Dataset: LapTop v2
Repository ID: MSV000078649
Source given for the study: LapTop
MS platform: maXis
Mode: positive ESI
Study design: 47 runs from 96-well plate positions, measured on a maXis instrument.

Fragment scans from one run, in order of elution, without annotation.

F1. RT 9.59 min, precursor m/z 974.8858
158.962 = 12
226.952 = 100
294.938 = 21
362.926 = 62
430.914 = 69
498.898 = 37
566.887 = 32
634.872 = 24
702.862 = 30
703.863 = 15

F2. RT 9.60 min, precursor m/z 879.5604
129.988 = 16
197.979 = 8
226.952 = 41
265.957 = 12
268.978 = 9
286.990 = 100
287.992 = 11
388.857 = 8
430.903 = 13
877.637 = 12

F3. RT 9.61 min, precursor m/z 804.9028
158.965 = 35
226.951 = 100
294.933 = 17
362.927 = 65
430.913 = 33
498.900 = 21
566.883 = 21
634.872 = 23
702.856 = 13
770.846 = 18

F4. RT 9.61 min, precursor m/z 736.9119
158.963 = 19
226.951 = 100
265.960 = 8
294.940 = 8
362.924 = 47
430.912 = 40
498.902 = 27
566.894 = 21
634.860 = 11
702.856 = 14

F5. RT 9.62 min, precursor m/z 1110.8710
226.952 = 100
362.928 = 47
430.912 = 64
498.901 = 40
566.886 = 51
634.875 = 34
702.860 = 53
770.854 = 44
838.835 = 36
974.813 = 29

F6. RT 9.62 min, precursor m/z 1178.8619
158.965 = 17
226.951 = 100
294.943 = 13
362.928 = 38
430.916 = 50
498.901 = 14
566.888 = 19
634.877 = 17
702.868 = 18
770.841 = 8

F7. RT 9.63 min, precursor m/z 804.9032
158.963 = 16
226.952 = 100
227.956 = 10
362.928 = 46
430.913 = 60
498.901 = 27
566.891 = 16
634.876 = 15
702.859 = 20
770.850 = 13

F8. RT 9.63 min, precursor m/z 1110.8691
158.963 = 22
226.952 = 100
362.923 = 40
430.913 = 46
498.903 = 21
566.884 = 31
634.874 = 36
702.857 = 47
770.856 = 59
838.836 = 38

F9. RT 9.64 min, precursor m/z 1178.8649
158.964 = 24
226.950 = 100
294.937 = 11
362.927 = 59
430.913 = 46
498.896 = 28
566.894 = 14
634.873 = 12
702.863 = 14
770.847 = 17

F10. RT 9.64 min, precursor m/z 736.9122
158.964 = 30
226.951 = 100
228.949 = 10
294.940 = 13
362.926 = 43
363.930 = 10
430.914 = 52
498.899 = 25
566.893 = 14
702.854 = 13

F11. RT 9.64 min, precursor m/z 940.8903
158.963 = 17
226.951 = 100
362.929 = 28
430.910 = 45
498.901 = 20
566.880 = 24
634.880 = 27
770.843 = 19
879.506 = 12
906.842 = 13

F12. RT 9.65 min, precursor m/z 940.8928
158.964 = 20
226.953 = 100
294.941 = 13
362.928 = 33
430.910 = 34
498.896 = 16
566.889 = 17
634.879 = 12
702.859 = 12
906.828 = 12

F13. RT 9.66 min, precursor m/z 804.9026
158.964 = 54
226.953 = 100
265.959 = 16
294.943 = 27
362.924 = 23
391.749 = 17
430.909 = 42
441.297 = 15
498.895 = 20
566.888 = 25
